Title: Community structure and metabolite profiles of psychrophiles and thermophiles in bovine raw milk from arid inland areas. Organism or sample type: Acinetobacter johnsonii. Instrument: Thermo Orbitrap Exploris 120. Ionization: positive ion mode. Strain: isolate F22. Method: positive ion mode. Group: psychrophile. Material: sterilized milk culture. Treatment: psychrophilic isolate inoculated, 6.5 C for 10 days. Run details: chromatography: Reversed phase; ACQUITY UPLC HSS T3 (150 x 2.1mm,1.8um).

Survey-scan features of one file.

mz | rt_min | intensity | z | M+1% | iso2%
392.3154 | 6.40 | 8.0e4 | - | - | -
223.1699 | 6.40 | 7.7e4 | - | - | -
407.3332 | 6.40 | 6.6e4 | - | - | -
561.4895 | 6.40 | 5.3e4 | - | - | -
279.2327 | 6.40 | 3.1e5 | - | - | -
629.4249 | 6.40 | 2.6e5 | - | - | -
644.0997 | 6.40 | 1.3e5 | - | - | -
369.3527 | 6.40 | 1.2e5 | - | - | -
610.4113 | 6.40 | 7.7e4 | - | - | -
244.1914 | 6.40 | 6.7e4 | - | - | -
443.3357 | 6.40 | 6.4e4 | - | - | -
340.3943 | 6.41 | 3.0e5 | 1 | 26 | -
615.7316 | 6.41 | 1.7e5 | - | - | -
700.4996 | 6.41 | 1.2e5 | - | - | -
546.4897 | 6.41 | 1.1e5 | - | - | -
421.3422 | 6.41 | 7.6e4 | - | - | -
355.0710 | 6.41 | 6.2e4 | - | - | -
429.3742 | 6.41 | 5.8e4 | - | - | -
627.4389 | 6.41 | 2.7e5 | - | - | -
628.7556 | 6.41 | 2.4e5 | - | - | -
192.0848 | 6.41 | 1.0e5 | - | - | -
812.6174 | 6.41 | 9.3e4 | - | - | -
123.0920 | 6.41 | 9.2e4 | - | - | -
622.4658 | 6.41 | 7.9e4 | - | - | -
388.1072 | 6.42 | 3.5e5 | - | - | -
400.3636 | 6.42 | 1.9e5 | - | - | -
409.2028 | 6.42 | 1.6e5 | - | - | -
356.3904 | 6.42 | 1.6e5 | - | - | -
410.0897 | 6.42 | 1.2e5 | - | - | -
280.2367 | 6.42 | 7.3e4 | - | - | -
293.2124 | 6.42 | 7.0e4 | - | - | -
283.2641 | 6.42 | 6.5e4 | - | - | -
703.5095 | 6.42 | 5.5e4 | - | - | -
332.2599 | 6.43 | 2.0e5 | - | - | -
447.1006 | 6.43 | 1.8e5 | 1 | 43 | -
207.1386 | 6.43 | 1.3e5 | - | - | -
630.4075 | 6.43 | 1.3e5 | 3 | 88 | -
333.2050 | 6.43 | 1.3e5 | - | - | -
487.0935 | 6.43 | 1.3e5 | - | - | -
238.2174 | 6.43 | 1.1e5 | - | - | -
390.1044 | 6.43 | 1.1e5 | - | - | -
627.1041 | 6.43 | 2.8e5 | 1 | 30 | -
808.5823 | 6.43 | 9.1e4 | - | - | -
400.3790 | 6.43 | 7.7e4 | - | - | -
267.1729 | 6.44 | 2.5e5 | - | - | -
629.0899 | 6.44 | 2.8e5 | - | - | -
269.2122 | 6.44 | 1.5e5 | - | - | -
800.6179 | 6.44 | 1.1e5 | - | - | -
475.2994 | 6.44 | 7.4e4 | - | - | -
468.3858 | 6.45 | 3.5e5 | 1 | 30 | -
613.0969 | 6.45 | 2.7e5 | - | - | -
330.0992 | 6.45 | 2.4e5 | - | - | -
319.2261 | 6.45 | 1.4e5 | - | - | -
960.7972 | 6.45 | 1.0e5 | - | - | -
361.2367 | 6.45 | 8.9e4 | - | - | -
509.2803 | 6.45 | 8.6e4 | - | - | -
763.6041 | 6.45 | 8.3e4 | - | - | -
658.5120 | 6.45 | 7.9e4 | - | - | -
600.0736 | 6.45 | 2.9e5 | - | - | -
616.0664 | 6.45 | 1.8e5 | 3 | 67 | -
350.3430 | 6.45 | 1.4e5 | - | - | -
469.3153 | 6.45 | 9.6e4 | - | - | -
446.3314 | 6.45 | 9.3e4 | - | - | -
600.4727 | 6.45 | 8.7e4 | - | - | -
815.6409 | 6.45 | 7.4e4 | - | - | -
385.3492 | 6.45 | 7.0e4 | - | - | -
102.6161 | 6.45 | 6.2e4 | - | - | -
363.3747 | 6.46 | 3.1e5 | 1 | 35 | -
601.0562 | 6.46 | 2.4e5 | 3 | 91 | -
297.2436 | 6.46 | 1.6e5 | - | - | -
885.7383 | 6.46 | 1.4e5 | - | - | -
665.5224 | 6.46 | 1.2e5 | - | - | -
468.3133 | 6.46 | 9.7e4 | - | - | -
614.1832 | 6.46 | 8.9e4 | - | - | -
296.2956 | 6.46 | 8.8e4 | - | - | -
410.3880 | 6.46 | 8.5e4 | - | - | -
772.5871 | 6.46 | 8.1e4 | - | - | -
217.1482 | 6.46 | 7.1e4 | - | - | -
627.7728 | 6.46 | 1.7e5 | - | - | -
325.3225 | 6.46 | 1.7e5 | - | - | -
295.1737 | 6.46 | 8.4e4 | - | - | -
712.2362 | 6.46 | 7.9e4 | - | - | -
540.5368 | 6.46 | 7.4e4 | - | - | -
689.1598 | 6.46 | 6.4e4 | - | - | -
318.2416 | 6.47 | 3.3e5 | 1 | 26 | -
434.3066 | 6.47 | 6.3e4 | - | - | -
296.2593 | 6.47 | 2.9e5 | - | - | -
597.7533 | 6.48 | 3.6e5 | - | - | -
614.0803 | 6.48 | 3.4e5 | - | - | -
745.5583 | 6.48 | 9.6e4 | - | - | -
732.5557 | 6.48 | 8.3e4 | - | - | -
844.6895 | 6.48 | 6.3e4 | - | - | -
647.4577 | 6.48 | 1.4e5 | - | - | -
742.5395 | 6.48 | 1.0e5 | - | - | -
158.9618 | 6.48 | 9.5e4 | - | - | -
910.7526 | 6.48 | 9.1e4 | - | - | -
272.2594 | 6.48 | 8.7e4 | - | - | -
544.5471 | 6.48 | 8.6e4 | - | - | -
209.1543 | 6.48 | 7.9e4 | - | - | -
806.5691 | 6.48 | 7.6e4 | - | - | -
747.6100 | 6.48 | 6.4e4 | - | - | -
769.5603 | 6.48 | 6.4e4 | - | - | -
505.2826 | 6.49 | 1.2e5 | - | - | -
334.3119 | 6.49 | 9.9e4 | - | - | -
926.5417 | 6.49 | 9.2e4 | - | - | -
662.5039 | 6.49 | 8.2e4 | - | - | -
894.7281 | 6.49 | 6.3e4 | - | - | -
687.5002 | 6.49 | 2.3e5 | - | - | -
865.5987 | 6.49 | 1.5e5 | - | - | -
408.4213 | 6.49 | 1.1e5 | - | - | -
368.2600 | 6.50 | 2.5e5 | 1 | 40 | -
244.1914 | 6.50 | 6.4e4 | - | - | -
433.1790 | 6.50 | 3.3e5 | - | - | -
286.3024 | 6.50 | 1.6e5 | - | - | -
478.2377 | 6.50 | 1.5e5 | - | - | -
585.7328 | 6.50 | 1.3e5 | - | - | -
309.2069 | 6.50 | 1.1e5 | - | - | -
435.1762 | 6.50 | 1.1e5 | - | - | -
601.7253 | 6.50 | 1.0e5 | - | - | -
172.1702 | 6.50 | 7.0e4 | - | - | -
496.4223 | 6.50 | 6.9e4 | - | - | -
711.5238 | 6.50 | 6.7e4 | - | - | -
709.4825 | 6.50 | 6.2e4 | - | - | -
455.1614 | 6.51 | 1.6e5 | - | - | -
676.4975 | 6.51 | 1.4e5 | - | - | -
450.2057 | 6.51 | 1.3e5 | - | - | -
475.3467 | 6.51 | 1.0e5 | - | - | -
214.2173 | 6.51 | 9.1e4 | - | - | -
656.6194 | 6.51 | 8.6e4 | - | - | -
189.0811 | 6.51 | 8.0e4 | - | - | -
595.1595 | 6.51 | 7.2e4 | - | - | -
354.3015 | 6.51 | 1.1e5 | - | - | -
712.4930 | 6.51 | 1.0e5 | - | - | -
811.6062 | 6.51 | 8.5e4 | - | - | -
442.4270 | 6.52 | 1.9e5 | - | - | -
909.5455 | 6.52 | 9.7e4 | - | - | -
145.9860 | 6.52 | 9.6e4 | - | - | -
127.0393 | 6.52 | 8.3e4 | - | - | -
211.1699 | 6.52 | 7.3e4 | - | - | -
342.3746 | 6.52 | 6.9e4 | - | - | -
372.3486 | 6.52 | 2.0e5 | - | - | -
333.1473 | 6.52 | 1.3e5 | - | - | -
866.1014 | 6.52 | 1.2e5 | - | - | -
260.2018 | 6.52 | 1.1e5 | - | - | -
367.2856 | 6.52 | 9.4e4 | - | - | -
163.9910 | 6.52 | 7.3e4 | - | - | -
152.9954 | 6.52 | 6.7e4 | - | - | -
586.3807 | 6.53 | 2.5e5 | 3 | 98 | -
394.3302 | 6.53 | 2.1e5 | - | - | -
702.5082 | 6.53 | 1.1e5 | - | - | -
480.3099 | 6.53 | 1.0e5 | - | - | -
546.8422 | 6.53 | 6.7e4 | - | - | -
717.4461 | 6.53 | 1.1e5 | - | - | -
262.1810 | 6.53 | 1.2e5 | - | - | -
698.5584 | 6.53 | 1.2e5 | - | - | -
317.2101 | 6.53 | 7.6e4 | - | - | -
281.2484 | 6.53 | 7.0e4 | - | - | -
295.2276 | 6.54 | 3.0e5 | - | - | -
277.2172 | 6.54 | 2.3e5 | - | - | -
444.2235 | 6.54 | 1.3e5 | - | - | -
422.4008 | 6.54 | 8.3e4 | - | - | -
767.6311 | 6.54 | 7.6e4 | - | - | -
758.5695 | 6.54 | 4.0e5 | 1 | 47 | -
396.4214 | 6.54 | 3.1e5 | 1 | 28 | -
229.1594 | 6.54 | 2.5e5 | - | - | -
846.0645 | 6.54 | 1.4e5 | 2 | 90 | -
386.4007 | 6.54 | 1.3e5 | - | - | -
850.6251 | 6.54 | 1.2e5 | - | - | -
804.5527 | 6.54 | 8.8e4 | - | - | -
414.3824 | 6.55 | 1.9e5 | - | - | -
844.5906 | 6.55 | 1.1e5 | - | - | -
312.3272 | 6.55 | 6.9e4 | - | - | -
572.0396 | 6.55 | 2.9e5 | - | - | -
474.4349 | 6.55 | 2.1e5 | - | - | -
446.3313 | 6.55 | 1.5e5 | - | - | -
209.1542 | 6.55 | 1.3e5 | - | - | -
475.2989 | 6.55 | 8.7e4 | - | - | -
844.0880 | 6.56 | 2.2e5 | - | - | -
554.7299 | 6.56 | 1.4e5 | - | - | -
545.1513 | 6.56 | 1.4e5 | - | - | -
822.5766 | 6.56 | 1.4e5 | - | - | -
746.5692 | 6.56 | 1.1e5 | - | - | -
921.7456 | 6.56 | 1.0e5 | - | - | -
709.4797 | 6.56 | 9.6e4 | - | - | -
558.6816 | 6.56 | 7.6e4 | - | - | -
557.0300 | 6.56 | 3.3e5 | 3 | 107 | -
704.5200 | 6.56 | 2.1e5 | - | - | -
282.2802 | 6.56 | 1.4e5 | - | - | -
362.3065 | 6.56 | 1.4e5 | - | - | -
759.2252 | 6.56 | 9.9e4 | - | - | -
662.5031 | 6.56 | 9.3e4 | - | - | -
383.7100 | 6.56 | 8.1e4 | - | - | -
689.2018 | 6.56 | 8.1e4 | - | - | -
571.7051 | 6.57 | 3.6e5 | - | - | -
354.4108 | 6.57 | 2.6e5 | - | - | -
429.0902 | 6.57 | 2.0e5 | - | - | -
410.4373 | 6.57 | 1.9e5 | - | - | -
396.2911 | 6.57 | 1.8e5 | - | - | -
601.5183 | 6.57 | 1.8e5 | - | - | -
572.3751 | 6.57 | 1.7e5 | - | - | -
